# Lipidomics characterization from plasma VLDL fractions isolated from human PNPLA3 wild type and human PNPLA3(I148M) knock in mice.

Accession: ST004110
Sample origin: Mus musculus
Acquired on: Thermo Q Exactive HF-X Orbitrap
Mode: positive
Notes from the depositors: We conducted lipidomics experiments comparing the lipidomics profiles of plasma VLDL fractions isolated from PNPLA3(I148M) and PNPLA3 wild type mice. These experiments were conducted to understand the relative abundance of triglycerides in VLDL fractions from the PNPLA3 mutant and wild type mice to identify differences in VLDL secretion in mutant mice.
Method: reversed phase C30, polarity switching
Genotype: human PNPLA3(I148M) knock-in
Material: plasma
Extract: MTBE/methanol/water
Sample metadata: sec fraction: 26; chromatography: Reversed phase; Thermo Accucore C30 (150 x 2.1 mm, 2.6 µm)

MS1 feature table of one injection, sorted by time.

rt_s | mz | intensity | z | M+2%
1332 | 1006.861 | 6.3e5 | - | -
1332 | 243.109 | 3.7e5 | - | -
1332 | 675.608 | 3.4e5 | - | -
1332 | 962.855 | 2.9e5 | 1 | -
1332 | 517.257 | 2.9e5 | - | -
1332 | 685.436 | 2.8e5 | - | -
1332 | 266.173 | 2.5e5 | - | -
1332 | 726.611 | 2.1e5 | - | -
1334 | 912.836 | 4.4e5 | - | -
1334 | 752.521 | 2.6e5 | - | -
1334 | 438.228 | 2.5e5 | - | -
1334 | 233.079 | 2.5e5 | - | -
1334 | 244.141 | 2.1e5 | - | -
1334 | 301.162 | 1.9e5 | - | -
1334 | 335.978 | 1.7e5 | - | -
1334 | 373.183 | 1.7e5 | - | -
1335 | 395.368 | 2.0e5 | - | -
1336 | 918.849 | 4.9e5 | 1 | -
1336 | 290.234 | 4.0e5 | - | -
1336 | 229.200 | 3.5e5 | - | -
1336 | 475.394 | 2.0e5 | - | -
1336 | 494.477 | 1.9e5 | - | -
1337 | 323.298 | 9.2e5 | - | -
1337 | 439.383 | 6.1e5 | - | -
1337 | 354.337 | 5.4e5 | - | -
1337 | 521.506 | 4.8e5 | - | -
1337 | 227.175 | 4.6e5 | - | -
1337 | 332.149 | 4.5e5 | - | -
1337 | 723.512 | 3.9e5 | - | -
1337 | 388.254 | 2.8e5 | - | -
1337 | 226.952 | 2.6e5 | - | -
1338 | 509.474 | 3.3e5 | - | -
1338 | 241.096 | 3.1e5 | - | -
1338 | 272.970 | 3.0e5 | - | -
1338 | 591.565 | 2.3e5 | - | -
1339 | 245.226 | 7.7e5 | - | -
1339 | 285.257 | 7.4e5 | - | -
1339 | 221.226 | 7.2e5 | - | -
1339 | 892.833 | 6.4e5 | 1 | -
1339 | 327.304 | 5.5e5 | - | -
1339 | 687.547 | 4.1e5 | - | -
1339 | 512.416 | 3.9e5 | - | -
1339 | 614.484 | 3.9e5 | - | -
1339 | 351.330 | 3.8e5 | - | -
1339 | 713.656 | 3.6e5 | - | -
1339 | 211.181 | 3.4e5 | - | -
1339 | 986.927 | 2.7e5 | - | -
1339 | 340.332 | 2.7e5 | - | -
1339 | 537.506 | 2.6e5 | - | -
1339 | 209.165 | 2.4e5 | - | -
1339 | 222.171 | 2.4e5 | - | -
1339 | 214.180 | 2.4e5 | - | -
1339 | 313.289 | 8.7e5 | - | -
1339 | 205.195 | 8.4e5 | - | -
1339 | 235.242 | 7.6e5 | - | -
1339 | 224.916 | 7.0e5 | - | -
1339 | 299.273 | 6.6e5 | - | -
1339 | 227.212 | 4.9e5 | - | -
1339 | 886.823 | 4.4e5 | - | -
1339 | 717.613 | 3.8e5 | - | -
1339 | 241.195 | 3.5e5 | - | -
1339 | 328.285 | 3.3e5 | - | -
1339 | 638.627 | 3.1e5 | - | -
1339 | 450.336 | 2.9e5 | - | -
1339 | 773.787 | 2.9e5 | - | -
1339 | 360.181 | 2.3e5 | - | -
1339 | 266.147 | 2.1e5 | - | -
1339 | 212.159 | 1.7e5 | - | -
1340 | 213.196 | 6.6e5 | - | -
1340 | 297.122 | 5.3e5 | - | -
1340 | 255.211 | 5.3e5 | - | -
1340 | 207.211 | 5.1e5 | - | -
1340 | 481.444 | 3.5e5 | - | -
1340 | 367.337 | 3.4e5 | - | -
1340 | 722.645 | 3.1e5 | - | -
1340 | 240.171 | 2.6e5 | - | -
1341 | 380.337 | 8.4e5 | - | -
1341 | 395.350 | 6.8e5 | - | -
1341 | 271.227 | 5.3e5 | - | -
1341 | 224.920 | 4.5e5 | - | -
1341 | 419.316 | 4.4e5 | - | -
1341 | 219.086 | 4.1e5 | - | -
1341 | 420.332 | 3.5e5 | - | -
1341 | 293.270 | 3.5e5 | - | -
1341 | 674.619 | 3.1e5 | - | -
1341 | 248.124 | 2.8e5 | - | -
1341 | 659.604 | 2.6e5 | - | -
1341 | 400.321 | 2.5e5 | - | -
1341 | 283.187 | 2.4e5 | - | -
1342 | 303.180 | 8.8e5 | - | -
1342 | 231.159 | 6.2e5 | - | -
1342 | 697.590 | 6.1e5 | - | -
1342 | 278.269 | 4.8e5 | - | -
1342 | 940.868 | 4.7e5 | - | -
1342 | 265.091 | 4.3e5 | - | -
1342 | 938.855 | 3.4e5 | 1 | -
1342 | 944.865 | 3.3e5 | - | -
1342 | 371.315 | 2.9e5 | - | -
1342 | 306.300 | 2.3e5 | - | -
1343 | 959.883 | 7.0e5 | 1 | -
1343 | 964.911 | 2.5e5 | - | -
1344 | 866.818 | 5.9e5 | 1 | -
1344 | 251.125 | 1.6e5 | - | -
1344 | 982.875 | 1.6e5 | - | -
1345 | 810.791 | 7.5e5 | 1 | -
1345 | 248.045 | 2.9e5 | - | -
1345 | 345.189 | 2.2e5 | - | -
1345 | 745.756 | 2.2e5 | - | -
1346 | 747.523 | 5.1e5 | 1 | -
1346 | 455.377 | 2.8e5 | - | -
1346 | 867.779 | 2.7e5 | - | -
1346 | 1003.902 | 2.0e5 | - | -
1346 | 212.176 | 1.6e5 | - | -
1347 | 990.886 | 3.6e5 | 1 | -
1347 | 337.105 | 3.3e5 | - | -
1347 | 233.079 | 2.8e5 | - | -
1347 | 859.762 | 2.3e5 | - | -
1347 | 246.120 | 2.2e5 | - | -
1347 | 908.974 | 1.7e5 | - | -
1347 | 261.110 | 5.9e5 | - | -
1347 | 746.660 | 3.1e5 | - | -
1347 | 752.521 | 2.8e5 | - | -
1347 | 875.755 | 2.3e5 | - | -
1347 | 288.253 | 2.2e5 | - | -
1347 | 994.072 | 2.0e5 | - | -
1347 | 966.040 | 1.9e5 | - | -
1347 | 309.131 | 1.9e5 | - | -
1347 | 729.761 | 1.8e5 | - | -
1347 | 343.224 | 1.5e5 | - | -
1348 | 914.855 | 8.5e5 | 1 | -
1348 | 364.342 | 3.6e5 | - | -
1348 | 986.890 | 3.1e5 | - | -
1348 | 430.364 | 2.4e5 | - | -
1348 | 313.117 | 2.2e5 | - | -
1348 | 287.147 | 2.1e5 | - | -
1348 | 432.280 | 1.6e5 | - | -
1348 | 970.882 | 1.5e5 | - | -
1349 | 964.869 | 8.9e5 | 1 | 40
1349 | 294.939 | 1.7e5 | - | -
1350 | 706.649 | 3.4e5 | - | -
1350 | 765.721 | 2.2e5 | - | -
1350 | 757.694 | 1.8e5 | - | -
1351 | 751.518 | 5.6e5 | - | -
1351 | 956.866 | 2.4e5 | - | -
1351 | 829.799 | 2.1e5 | - | -
1351 | 323.145 | 2.0e5 | - | -
1351 | 911.807 | 1.9e5 | - | -
1351 | 977.887 | 1.9e5 | - | -
1351 | 311.256 | 1.7e5 | - | -
1352 | 668.635 | 5.2e5 | - | -
1352 | 774.692 | 4.7e5 | - | -
1352 | 266.173 | 2.8e5 | - | -
1352 | 371.369 | 2.5e5 | - | -
1352 | 850.824 | 2.2e5 | - | -
1352 | 1022.104 | 2.1e5 | - | -
1352 | 937.007 | 1.9e5 | - | -
1354 | 393.333 | 4.1e5 | - | -
1354 | 413.266 | 4.1e5 | - | -
1354 | 365.136 | 3.0e5 | - | -
1354 | 415.303 | 2.1e5 | - | -
1354 | 658.511 | 2.0e5 | - | -
1354 | 701.729 | 2.0e5 | - | -
1354 | 1077.161 | 1.9e5 | 1 | -
1354 | 270.143 | 1.7e5 | - | -
1354 | 325.198 | 1.6e5 | - | -
1355 | 215.175 | 2.3e5 | - | -
1356 | 392.314 | 3.5e5 | - | -
1356 | 443.335 | 2.0e5 | - | -
1356 | 729.760 | 1.7e5 | - | -
1357 | 227.100 | 3.5e5 | - | -
1357 | 739.574 | 3.1e5 | 1 | -
1357 | 283.224 | 2.8e5 | - | -
1357 | 946.880 | 2.4e5 | - | -
1357 | 221.101 | 2.2e5 | - | -
1357 | 265.127 | 2.0e5 | - | -
1357 | 444.324 | 1.9e5 | - | -
1357 | 263.082 | 1.8e5 | - | -
1357 | 301.162 | 1.8e5 | - | -
1357 | 406.293 | 1.8e5 | - | -
1357 | 432.238 | 1.7e5 | - | -
1357 | 204.124 | 1.6e5 | - | -
1357 | 547.289 | 1.6e5 | - | -
1357 | 291.254 | 1.5e5 | - | -
1357 | 371.277 | 6.8e5 | - | -
1357 | 760.667 | 4.7e5 | 1 | -
1357 | 406.329 | 4.6e5 | - | -
1357 | 207.085 | 3.3e5 | - | -
1357 | 759.673 | 3.2e5 | - | -
1357 | 785.689 | 3.1e5 | - | -
1357 | 993.070 | 2.9e5 | - | -
1357 | 390.298 | 2.6e5 | - | -
1357 | 551.241 | 2.5e5 | - | -
1357 | 743.678 | 2.1e5 | - | -
1357 | 725.688 | 2.0e5 | - | -
1357 | 309.204 | 2.0e5 | - | -
1357 | 751.633 | 1.9e5 | - | -
1357 | 325.162 | 1.8e5 | - | -
1357 | 705.591 | 1.8e5 | - | -
1357 | 814.715 | 1.7e5 | - | -
1357 | 248.112 | 1.7e5 | - | -
1357 | 268.140 | 1.7e5 | - | -
1357 | 730.660 | 1.6e5 | - | -
1357 | 301.126 | 1.6e5 | - | -
1357 | 297.167 | 1.5e5 | - | -
1358 | 250.178 | 8.9e5 | - | -
1358 | 310.235 | 6.2e5 | - | -
1358 | 679.576 | 6.0e5 | 1 | -
1358 | 215.125 | 5.6e5 | - | -
1358 | 376.319 | 4.8e5 | - | -
1358 | 517.257 | 4.7e5 | 1 | -
1358 | 275.124 | 4.6e5 | - | -
1358 | 215.079 | 4.2e5 | - | -
1358 | 374.303 | 4.0e5 | - | -
1358 | 443.183 | 3.7e5 | - | -
1358 | 399.308 | 2.9e5 | - | -
1358 | 685.437 | 2.7e5 | 1 | -
1358 | 409.198 | 2.4e5 | - | -
1358 | 769.692 | 1.9e5 | - | -
1358 | 437.193 | 1.8e5 | - | -
1358 | 365.192 | 1.7e5 | - | -
1358 | 483.272 | 1.7e5 | - | -
1358 | 320.256 | 1.6e5 | - | -
1359 | 355.282 | 8.0e5 | - | -
1359 | 299.110 | 3.5e5 | - | -
1359 | 941.872 | 2.9e5 | - | -
1359 | 341.266 | 2.8e5 | - | -
1359 | 744.672 | 1.8e5 | - | -
1359 | 469.394 | 1.8e5 | - | -
1359 | 329.194 | 1.7e5 | - | -
1359 | 241.070 | 1.6e5 | - | -
1359 | 221.176 | 1.5e5 | - | -
1359 | 360.324 | 1.5e5 | - | -
1360 | 285.131 | 9.0e5 | - | -
1360 | 339.139 | 4.9e5 | - | -
1360 | 213.110 | 3.7e5 | - | -
1360 | 350.266 | 3.3e5 | - | -
1360 | 770.691 | 2.5e5 | - | -
1360 | 989.862 | 2.0e5 | - | -
1360 | 308.243 | 1.7e5 | - | -
1361 | 942.885 | 7.5e5 | 1 | -
1361 | 259.140 | 2.7e5 | - | -
1362 | 791.690 | 1.7e5 | - | -
1363 | 914.855 | 5.4e5 | - | -
1363 | 920.865 | 3.0e5 | - | -
1364 | 493.473 | 4.3e5 | - | -
1364 | 338.217 | 3.7e5 | - | -
1364 | 371.315 | 2.9e5 | - | -
1364 | 475.394 | 2.2e5 | - | -
1364 | 329.245 | 1.9e5 | - | -
1364 | 293.197 | 1.8e5 | - | -
1364 | 211.169 | 1.5e5 | - | -
1365 | 918.877 | 5.7e5 | - | -
1365 | 268.102 | 4.1e5 | - | -
1365 | 723.513 | 3.6e5 | - | -
1365 | 421.352 | 2.7e5 | - | -
1365 | 995.986 | 2.4e5 | - | -
1365 | 232.155 | 2.2e5 | - | -
1365 | 226.130 | 2.2e5 | - | -
1365 | 682.487 | 2.0e5 | - | -
1365 | 283.187 | 2.0e5 | - | -
1365 | 364.305 | 2.0e5 | - | -
1365 | 368.316 | 1.6e5 | - | -
1365 | 680.634 | 8.4e5 | - | -
1365 | 666.659 | 8.2e5 | 1 | -
1365 | 217.195 | 6.9e5 | - | -
1365 | 719.650 | 4.3e5 | - | -
1365 | 285.257 | 4.1e5 | - | -
1365 | 205.195 | 3.7e5 | - | -
1365 | 658.652 | 3.7e5 | - | -
1365 | 1098.089 | 3.4e5 | - | -
1365 | 387.382 | 3.4e5 | - | -
1365 | 307.249 | 2.6e5 | - | -
1365 | 701.583 | 2.3e5 | - | -
1365 | 1154.153 | 2.3e5 | - | -
1365 | 256.227 | 2.1e5 | - | -
1365 | 619.599 | 1.9e5 | - | -
1365 | 261.196 | 1.8e5 | - | -
1365 | 335.978 | 1.8e5 | - | -
1366 | 746.716 | 8.8e5 | 1 | -
1366 | 229.194 | 8.6e5 | - | -
1366 | 219.211 | 8.6e5 | - | -
1366 | 201.164 | 8.3e5 | - | -
1366 | 261.258 | 6.2e5 | - | -
1366 | 245.226 | 5.6e5 | - | -
1366 | 313.288 | 4.7e5 | - | -
1366 | 420.332 | 4.0e5 | - | -
1366 | 327.302 | 3.2e5 | - | -
1366 | 235.242 | 2.9e5 | - | -
1366 | 494.477 | 2.6e5 | - | -
1366 | 450.337 | 2.6e5 | - | -
1366 | 481.444 | 2.2e5 | - | -
1366 | 565.537 | 2.2e5 | - | -
1366 | 255.218 | 1.8e5 | - | -
1366 | 276.157 | 1.6e5 | - | -
1366 | 254.161 | 1.6e5 | - | -
1366 | 225.196 | 1.6e5 | - | -
1367 | 293.233 | 7.8e5 | - | -
1367 | 419.316 | 4.5e5 | - | -
1367 | 224.917 | 4.1e5 | - | -
1367 | 509.475 | 3.5e5 | - | -
1367 | 332.149 | 3.4e5 | - | -
1367 | 221.226 | 3.3e5 | - | -
1367 | 591.568 | 3.1e5 | - | -
1367 | 651.608 | 2.8e5 | - | -
1367 | 446.342 | 2.7e5 | - | -
1367 | 341.112 | 2.5e5 | - | -
1367 | 321.264 | 2.4e5 | - | -
1367 | 310.310 | 2.2e5 | - | -
1367 | 313.996 | 2.1e5 | - | -
1367 | 227.187 | 2.1e5 | - | -
1367 | 714.660 | 1.8e5 | - | -
1367 | 695.649 | 1.7e5 | - | -
1367 | 987.910 | 1.7e5 | - | -
1367 | 593.568 | 1.6e5 | - | -
1368 | 236.187 | 7.9e5 | - | -
1368 | 673.590 | 4.3e5 | - | -
1368 | 425.366 | 3.7e5 | - | -
1368 | 279.158 | 3.1e5 | - | -
1368 | 894.850 | 2.6e5 | - | -
1368 | 477.478 | 2.6e5 | - | -
1368 | 288.253 | 2.6e5 | - | -
1368 | 452.358 | 2.4e5 | - | -
1368 | 526.502 | 2.0e5 | - | -
1368 | 210.099 | 1.9e5 | - | -
1369 | 474.390 | 6.6e5 | - | -
1369 | 665.600 | 4.2e5 | - | -
1369 | 278.269 | 4.0e5 | - | -
1369 | 204.160 | 2.3e5 | - | -
1369 | 371.102 | 2.0e5 | - | -
1369 | 400.321 | 1.8e5 | - | -
1369 | 222.171 | 1.7e5 | - | -
1370 | 960.896 | 3.8e5 | - | -
1370 | 212.139 | 1.9e5 | - | -
1371 | 961.898 | 4.5e5 | - | -
1371 | 565.557 | 3.2e5 | - | -
1371 | 694.651 | 2.2e5 | - | -
1371 | 432.238 | 2.0e5 | - | -
1371 | 240.145 | 1.6e5 | - | -
1372 | 408.332 | 1.9e5 | - | -
1372 | 288.130 | 1.8e5 | - | -
1372 | 337.160 | 1.7e5 | - | -
1373 | 343.224 | 2.0e5 | - | -
1373 | 765.720 | 1.8e5 | - | -
1373 | 774.692 | 5.0e5 | - | -
1373 | 785.689 | 2.8e5 | - | -
1373 | 986.894 | 2.5e5 | - | -
1373 | 1077.163 | 1.6e5 | - | -
1374 | 992.902 | 4.0e5 | 1 | -
1374 | 752.521 | 2.7e5 | - | -
1374 | 407.335 | 1.5e5 | - | -
1375 | 265.127 | 2.3e5 | - | -
1375 | 770.690 | 2.1e5 | - | -
1375 | 320.256 | 1.7e5 | - | -
1375 | 210.085 | 1.5e5 | - | -
1375 | 309.203 | 1.5e5 | - | -
1376 | 875.756 | 2.5e5 | - | -
1376 | 373.183 | 2.2e5 | - | -
1376 | 231.120 | 1.6e5 | - | -
1376 | 409.198 | 1.5e5 | - | -
1376 | 989.863 | 1.5e5 | - | -
1377 | 934.880 | 6.2e5 | 1 | 29
1377 | 1022.103 | 2.4e5 | - | -
1377 | 444.324 | 2.1e5 | - | -
1377 | 549.482 | 2.0e5 | - | -
1377 | 421.365 | 1.5e5 | - | -
1379 | 213.098 | 3.2e5 | - | -
1379 | 248.135 | 2.5e5 | - | -
1379 | 222.171 | 1.7e5 | - | -
1379 | 447.345 | 1.6e5 | - | -
1379 | 381.341 | 1.5e5 | - | -
1379 | 295.151 | 1.5e5 | - | -
1379 | 409.255 | 3.7e5 | - | -
1379 | 243.211 | 3.4e5 | - | -
1379 | 510.405 | 3.0e5 | - | -
1379 | 878.855 | 3.0e5 | 1 | -
1379 | 257.226 | 2.4e5 | - | -
1379 | 986.904 | 2.2e5 | - | -
1379 | 466.377 | 2.2e5 | - | -
1379 | 309.154 | 1.7e5 | - | -
1379 | 255.145 | 1.7e5 | - | -
1379 | 577.513 | 1.6e5 | - | -
1379 | 339.178 | 1.6e5 | - | -
1379 | 876.760 | 1.5e5 | - | -
1380 | 386.378 | 2.9e5 | - | -
1380 | 279.158 | 1.9e5 | - | -
1380 | 364.305 | 1.7e5 | - | -
1380 | 287.273 | 1.5e5 | - | -
1381 | 359.167 | 4.5e5 | - | -
1382 | 397.383 | 6.0e5 | - | -
1382 | 966.886 | 4.3e5 | - | -
1382 | 1071.061 | 3.7e5 | - | -
1382 | 272.186 | 1.7e5 | - | -
1382 | 263.187 | 1.5e5 | - | -
1383 | 908.864 | 5.8e5 | 1 | -
1383 | 1077.162 | 1.9e5 | - | -
1383 | 969.894 | 1.8e5 | - | -
1384 | 966.040 | 2.0e5 | - | -
1384 | 293.209 | 1.7e5 | - | -
1385 | 960.897 | 2.5e5 | - | -
1385 | 771.672 | 1.9e5 | - | -
